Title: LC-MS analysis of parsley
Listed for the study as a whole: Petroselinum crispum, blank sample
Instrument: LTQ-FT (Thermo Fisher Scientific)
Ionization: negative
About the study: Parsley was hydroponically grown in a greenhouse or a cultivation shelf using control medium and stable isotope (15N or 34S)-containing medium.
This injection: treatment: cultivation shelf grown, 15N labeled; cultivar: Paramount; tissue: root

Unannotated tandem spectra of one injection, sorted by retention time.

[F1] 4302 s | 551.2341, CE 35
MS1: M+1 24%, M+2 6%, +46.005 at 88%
309.1802;100|257.0882;44|455.3198;38|290.9972;36|505.1644;23|488.3282;23|487.2858;22|507.2654;19|473.1849;15|275.2847;13|515.3709;13|180.9591;9|529.4799;8|533.1679;8|509.6575;8|489.4836;8|499.3207;7|205.8551;7|395.4156;6|463.4033;5|349.2650;5|385.2308;5|351.0532;5|173.0096;5|331.4022;5|405.2259;5|387.4025;5|401.3026;4|220.0463;4|403.2332;3|421.4479;3|343.0250;3|517.3721;3|307.1599;3|354.3201;3|371.4463;3

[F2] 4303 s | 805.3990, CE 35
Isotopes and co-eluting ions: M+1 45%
675.2822;100|758.4004;81|397.1887;76|759.5286;63|667.2753;60|698.7922;27|787.5806;25|429.3544;23|603.5481;22|742.7291;22|430.4858;14|737.7426;13|277.3422;12|516.1362;12|613.3112;11|253.2766;10|726.0636;10|415.1929;10|622.9604;9|563.3310;9|721.3083;9|629.3908;7|775.2734;6|549.6216;6|740.5984;5|741.6997;5|287.3093;5|786.6442;4|392.2473;4

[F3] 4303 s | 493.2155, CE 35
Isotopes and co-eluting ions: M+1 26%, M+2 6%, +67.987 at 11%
458.2860;100|456.2621;99|295.1946;86|296.2850;77|475.3496;72|476.2811;65|232.9244;62|449.4338;48|294.2215;44|450.3715;37|415.2433;28|198.8740;26|459.1279;22|423.1676;21|431.1411;20|367.1330;19|460.3212;19|406.2585;18|447.5482;17|345.1126;16|341.1270;16|251.0133;15|480.3636;14|435.4541;13|351.2963;12|208.0631;10|269.2513;9|285.0195;9|398.3955;9|334.0260;8|457.2524;8|478.6608;7|404.7722;7|466.1060;7|371.0637;6|330.1833;6

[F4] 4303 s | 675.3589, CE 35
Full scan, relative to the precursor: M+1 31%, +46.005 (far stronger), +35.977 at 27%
397.1536;100|398.2366;74|415.1801;37|416.1812;19|305.2537;9|235.1368;8|278.2511;6|236.0560;5|254.1215;4|484.5619;4|564.2734;3|253.2707;3|654.5953;3|435.0278;3|570.3658;3|306.0549;2|657.9188;2

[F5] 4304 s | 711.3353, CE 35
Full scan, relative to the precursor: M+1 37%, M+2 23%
397.2399;100|675.0615;25|415.2029;16|435.1297;7|563.1630;5|305.3701;5|235.1082;5|667.3817;4|279.1008;4|681.2618;4|693.5220;4|664.8395;3|643.2274;3|543.7036;2|608.2817;2|519.2366;2|524.0278;2|638.7822;2

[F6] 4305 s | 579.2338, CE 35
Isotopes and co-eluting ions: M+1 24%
519.2867;100|535.3634;21|475.2834;14|391.3217;4|561.2131;4|517.2805;3

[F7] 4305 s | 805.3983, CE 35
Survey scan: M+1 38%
675.1561;100|758.5595;71|397.3382;69|667.2593;57|759.5021;56|775.7464;46|786.7241;40|563.3618;28|733.7740;27|767.2505;20|787.4584;20|536.1895;18|761.6892;18|721.2394;18|744.5802;17|471.4246;16|311.0543;13|760.5272;13|301.2567;12|299.2997;11|625.4534;11|415.2379;11|329.2631;10|641.2656;10|741.6756;10|755.2021;9|503.1970;8|441.1192;6|713.1374;6|730.6650;5|474.9376;5|339.3391;4|712.5307;4|385.1053;4

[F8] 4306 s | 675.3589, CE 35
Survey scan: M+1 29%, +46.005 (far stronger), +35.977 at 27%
397.1633;100|398.2840;45|415.1266;26|416.1616;18|235.1134;11|306.1186;6|580.0222;6|305.1100;5|518.5652;5|653.3072;5|379.3073;5|521.0349;5|277.1579;4|501.5527;3|278.1943;3|287.2635;3|625.7722;2|558.6647;2|612.9820;2

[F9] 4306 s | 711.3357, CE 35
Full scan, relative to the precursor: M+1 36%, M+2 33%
397.1864;100|415.3607;58|667.2226;24|675.3141;17|485.3094;7|433.2682;7|235.1378;7|286.9819;7|317.2400;5|664.9272;5|453.3184;5|368.0145;5|563.2749;4|692.6441;4|297.3534;4|503.4838;3|693.5623;3|661.0486;3|496.5236;3|333.2709;3|305.2248;3|681.2975;2|401.2392;2|676.4609;2|649.2288;2

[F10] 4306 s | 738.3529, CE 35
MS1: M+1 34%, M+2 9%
548.0152;100|692.0149;77|340.2917;51|721.7712;38|700.0217;30|706.4275;21|676.1691;18|630.9591;18|379.3039;15|324.1460;14|311.1421;13|511.6836;9|694.0345;8|702.9324;6

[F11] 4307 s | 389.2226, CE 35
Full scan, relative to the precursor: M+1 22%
223.0325;100|345.4121;9|371.3180;8|259.1859;6

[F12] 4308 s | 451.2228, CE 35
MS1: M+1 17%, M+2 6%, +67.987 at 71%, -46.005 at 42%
243.1821;100|419.2288;68|407.4877;37|228.0849;16|242.1256;14|227.0410;7|433.2145;6|375.4568;6|389.3269;5|405.4418;5|295.3000;3|335.2221;3|373.1818;2|379.3714;2|333.1100;2|406.8839;2|383.0509;2|184.1815;2

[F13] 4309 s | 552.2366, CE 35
488.3120;100|456.2733;95|308.9060;83|310.2410;73|222.0914;56|520.1673;54|506.2776;49|472.7231;49|518.4462;45|292.0831;30|499.3770;25|480.5745;23|516.4243;22|351.3040;21|161.0244;20|386.2363;19|318.1818;17|364.3723;16|534.3619;15|508.2075;14|514.2739;14|533.2048;13|502.2064;13|509.5391;12|446.0319;11|257.2676;10|300.2017;9|258.1447;9|526.4496;9|489.6797;8|181.1389;8|239.0836;7|237.7590;6|247.0275;6|248.2306;6|403.9865;5

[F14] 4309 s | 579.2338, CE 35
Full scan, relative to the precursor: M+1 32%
520.2938;100|519.1767;47|536.3081;24|476.2748;14|535.3359;12|562.2797;5|475.2813;5|517.9613;5|484.2405;4|506.4508;3|534.2841;2|392.4658;2|561.1871;2|396.4802;2

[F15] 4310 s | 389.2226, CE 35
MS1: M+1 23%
223.0749;100|259.2969;18|345.2609;14|371.4439;9|189.2035;3|241.1940;3|261.2449;2|343.1118;2

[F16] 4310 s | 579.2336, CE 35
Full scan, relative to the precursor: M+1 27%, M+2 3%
519.2094;100|535.4199;19|475.3267;12|391.3857;5|517.3616;3|451.3022;3|505.2790;2

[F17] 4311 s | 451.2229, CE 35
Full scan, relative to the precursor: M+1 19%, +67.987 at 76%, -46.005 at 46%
243.1499;100|419.2240;63|407.3842;32|242.0696;11|228.0080;9|227.1081;5|184.0368;4|405.3613;3|433.3531;3|432.4307;3|375.4325;3|389.2164;3|252.3068;3

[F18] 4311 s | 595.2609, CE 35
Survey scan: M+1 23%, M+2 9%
353.2855;100|335.1255;73|301.2725;51|531.1131;32|543.4033;22|387.1631;18|561.3806;15|567.4387;15|499.4542;11|530.2253;10|283.2098;9|558.3682;9|515.5289;8|421.3232;8|259.1837;8|239.1678;8|563.5840;7|501.4338;7|550.4741;6|577.2434;6|459.3617;6|413.3563;6|549.4469;5|509.1577;5|443.4888;4|255.8878;4|430.9872;4|454.3835;4|465.5483;4|557.3923;4|539.3577;4|497.3629;4|535.3605;4|272.7672;3|513.4273;3|438.2592;3

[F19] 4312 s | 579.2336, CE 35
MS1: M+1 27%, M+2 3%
520.2416;100|519.2339;26|536.3583;17|476.2937;12|535.4280;10|506.4916;6|392.3386;5|475.0392;5|518.2545;5|544.1671;3|484.0351;3|534.5714;3|559.6732;3|391.2611;3

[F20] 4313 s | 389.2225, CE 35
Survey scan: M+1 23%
223.0691;100|259.2338;57|345.3291;43|371.3958;25|189.1562;13|261.2696;9|327.3314;8|301.2476;7|258.1653;6|273.2721;6|343.2011;5|241.2833;3|247.2347;3|231.1302;3|222.0777;3|215.2462;2

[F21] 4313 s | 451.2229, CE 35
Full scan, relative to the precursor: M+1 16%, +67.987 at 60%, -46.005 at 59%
243.0637;100|419.2981;63|407.3083;29|228.0924;10|242.0695;8|433.2737;5|227.2139;4|375.3802;4|184.1686;4|389.4584;3|415.3363;3

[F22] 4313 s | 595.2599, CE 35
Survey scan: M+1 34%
353.1624;100|335.1233;56|577.5305;24|301.3165;23|561.4815;19|576.4557;15|283.1590;15|551.2816;11|293.1398;9|351.8553;9|549.1852;8|567.1156;8|543.4518;8|535.3901;7|431.2180;7|519.4755;7|440.9381;7|285.1178;7|319.3981;7|387.1738;6|558.2315;6|369.2279;6|547.5104;6|563.0324;5|531.0759;5|429.2363;4|284.0828;4|517.4069;4|355.3445;4|437.4165;4|523.3117;4|575.4080;4|445.3118;3|499.1845;3|403.4255;2|578.1562;2

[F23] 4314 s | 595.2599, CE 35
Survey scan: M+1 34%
553.3651;100|521.3412;47|579.3392;46|519.2375;32|545.0959;28|487.2632;22|501.1967;22|563.3831;10|417.3577;9|275.1158;8|475.2958;8|443.2557;7|469.4039;5|457.3102;4|518.5997;4|545.7878;4|565.0148;4|520.2419;4|373.3297;4|568.2817;3|552.3029;3|561.6376;3|412.4871;3|551.4842;3|354.2571;2|503.1743;2|547.2681;2|528.8447;2|578.3586;2|535.2252;2|424.4044;2

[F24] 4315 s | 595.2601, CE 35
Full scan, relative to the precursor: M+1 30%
335.1851;100|353.1724;94|561.2948;26|283.2258;24|301.2396;23|567.2670;20|531.2530;17|257.3130;17|499.2370;16|413.2902;16|549.0947;15|498.5089;13|551.4385;10|535.1726;9|533.2458;9|577.3326;9|317.3604;7|460.9784;7|550.6554;7|247.2790;5|365.0620;5|259.2090;5|217.1660;4|253.0608;4|183.0451;4|486.3001;4|327.1669;4|215.0694;4|397.1415;3|483.9578;3|337.2466;3|465.5296;3|481.2737;3|201.1170;3|315.1246;3|435.7672;3

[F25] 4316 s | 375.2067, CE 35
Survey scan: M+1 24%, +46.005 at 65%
209.0370;100|357.3747;13|331.2207;5|329.2024;3|259.1989;2

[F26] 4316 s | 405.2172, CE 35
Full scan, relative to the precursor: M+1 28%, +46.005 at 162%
361.3458;100|359.2771;24|275.3213;7|341.3929;5|277.3415;5|205.0995;3|343.3344;3|231.2630;2

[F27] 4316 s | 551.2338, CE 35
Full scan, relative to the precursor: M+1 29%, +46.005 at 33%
516.1973;100|456.1788;99|291.1149;48|508.2413;46|535.1185;42|506.2646;40|292.0852;35|257.0093;31|518.3480;31|479.4716;29|309.1373;28|221.9216;28|214.1788;19|500.5182;19|514.4092;15|258.1663;14|537.4752;13|203.8264;13|508.9702;13|524.4394;12|309.7609;12|475.9753;12|542.8885;11|474.2271;10|310.3735;9|294.9431;9|454.6512;9|492.4649;9|430.2331;8|461.7577;8|489.0889;8|409.3702;8|488.3319;7|294.2897;7|442.3111;7|376.4244;7

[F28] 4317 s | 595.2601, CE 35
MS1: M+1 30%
553.3365;100|579.3322;42|521.3019;34|501.3878;31|487.3882;25|519.3354;24|545.0264;18|275.1846;7|565.3926;6|443.3835;5|417.3611;5|457.2761;5|337.2056;5|513.3857;5|547.4123;4|229.0295;4|582.0098;4|493.8828;4|405.3892;3|578.2726;3|563.4700;3|518.3679;3|259.1609;2|353.0947;2|369.2980;2|534.4312;2|385.2515;2

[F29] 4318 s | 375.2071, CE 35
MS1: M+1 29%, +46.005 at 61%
209.0499;100|357.3029;10|331.2900;4|259.2464;4|277.2664;4

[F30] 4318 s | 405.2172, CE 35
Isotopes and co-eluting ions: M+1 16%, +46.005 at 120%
361.2868;100|359.2278;22|341.3933;8|277.1517;7|275.2774;7|205.1357;4|343.3349;4|257.0429;3|387.4297;2|231.1786;2

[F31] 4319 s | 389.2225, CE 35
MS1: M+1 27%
259.1963;100|260.2227;99|345.3386;76|346.4146;70|223.1960;27|224.1580;26|372.3745;23|189.1051;21|261.2743;19|262.2397;17|371.4002;17|190.1438;15|302.3367;14|274.1531;12|242.2148;12|327.3148;11|344.4242;10|328.3631;8|241.2547;8|318.8519;6|180.9698;5|289.1140;5|300.8303;5|194.1004;5|231.2668;5|290.2197;4|170.0947;4|330.1140;4|214.9962;4|169.0862;3|273.2388;3|128.9335;3|213.2212;3|155.1215;3|343.3589;2|133.1019;2

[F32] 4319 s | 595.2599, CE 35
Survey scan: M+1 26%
553.4395;100|579.2385;76|519.2840;45|501.2371;31|521.3406;31|545.2665;28|487.4336;20|275.1508;19|552.4042;12|354.1082;11|451.3004;11|443.4573;10|547.3758;10|563.2596;9|355.2601;9|565.1572;9|257.1684;8|551.1970;8|561.3508;7|569.1341;7|417.4827;6|534.2972;6|457.2743;6|425.1747;5|251.0978;5|535.4001;5|581.3943;5|477.7544;4|335.2700;4|407.0901;4|353.2194;4|423.4001;4|475.1589;4|445.2278;4|399.3372;4|509.1725;4

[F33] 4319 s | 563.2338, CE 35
269.0901;100|431.3377;17|519.3199;6|311.2160;4|545.0699;4|443.3491;3|257.1561;3|517.4157;3|485.1517;2|270.0314;2

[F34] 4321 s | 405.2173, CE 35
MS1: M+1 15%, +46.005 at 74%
361.2753;100|359.2581;28|277.3063;7|341.3624;7|275.3437;3|387.3444;3

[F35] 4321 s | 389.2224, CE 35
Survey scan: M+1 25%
259.2487;100|260.1946;66|346.2650;66|345.3291;61|372.3882;34|224.1529;25|223.1602;22|189.1585;19|302.2989;19|190.1756;19|371.2678;13|301.2208;12|262.2901;11|258.2728;10|328.3457;9|261.2293;7|327.2353;6|241.3033;6|215.2075;6|231.1712;5|343.8181;5|168.9702;5|163.0383;4|181.0381;3|194.1314;3|373.3341;3|354.3972;3|204.9035;3|215.9394;2|347.2153;2|362.2751;2|182.1125;2|207.2224;2|290.2928;2|180.0833;2|212.0514;2

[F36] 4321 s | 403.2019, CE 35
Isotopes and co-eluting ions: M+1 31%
359.3304;100|357.3523;10|275.3333;5|339.2748;5|385.3148;4|203.2317;4|341.3522;4|273.2052;4|356.6970;3|358.3404;3|255.1827;3|169.1939;2|164.9536;2

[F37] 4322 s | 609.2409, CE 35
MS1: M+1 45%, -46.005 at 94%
565.3620;100|591.1981;51|531.2584;49|564.3394;14|513.3918;10|403.2584;10|547.2664;9|443.1365;4|575.2798;4|455.3982;4|469.4834;4|411.2805;3|310.8363;3|531.8915;3|351.1825;3|402.2496;3|429.0273;3|563.2982;2|379.0671;2

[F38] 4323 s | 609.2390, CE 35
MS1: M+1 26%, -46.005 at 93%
565.3448;100|531.3983;75|591.4919;67|547.2900;22|564.7364;21|513.2958;13|455.2557;12|429.3989;11|351.3088;10|487.4400;9|545.3060;8|403.3021;8|577.2745;8|590.7609;6|573.1885;6|453.1243;5|530.4030;5|562.8940;4|515.0788;4|575.4321;4|491.4659;4|397.3635;3|430.4120;3|574.3387;3|443.3483;3|445.4903;3|419.3472;3|469.4149;3|333.0906;2|519.3366;2|385.2854;2|426.4286;2|535.8904;2|557.3560;2

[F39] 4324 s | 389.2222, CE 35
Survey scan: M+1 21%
259.2085;100|260.2556;93|346.3933;71|345.2936;51|223.1600;47|224.1729;33|372.3719;27|302.3560;24|371.2857;16|190.2260;16|262.2225;15|301.3741;13|328.3420;12|189.2219;11|258.2458;10|327.1467;8|241.2426;6|151.1291;6|242.2799;6|231.1919;5|261.2484;5|274.3122;5|215.1026;5|194.0393;5|155.1241;4|232.1369;4|273.3285;4|333.1848;3|195.1065;3|181.1153;3|216.2433;3|347.2933;3|167.8659;3|129.0934;3|170.1567;2|360.3378;2

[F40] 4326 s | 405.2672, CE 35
361.2969;100|359.1971;57|341.2657;14|277.2372;6|387.2039;6|275.2021;4|205.2314;3
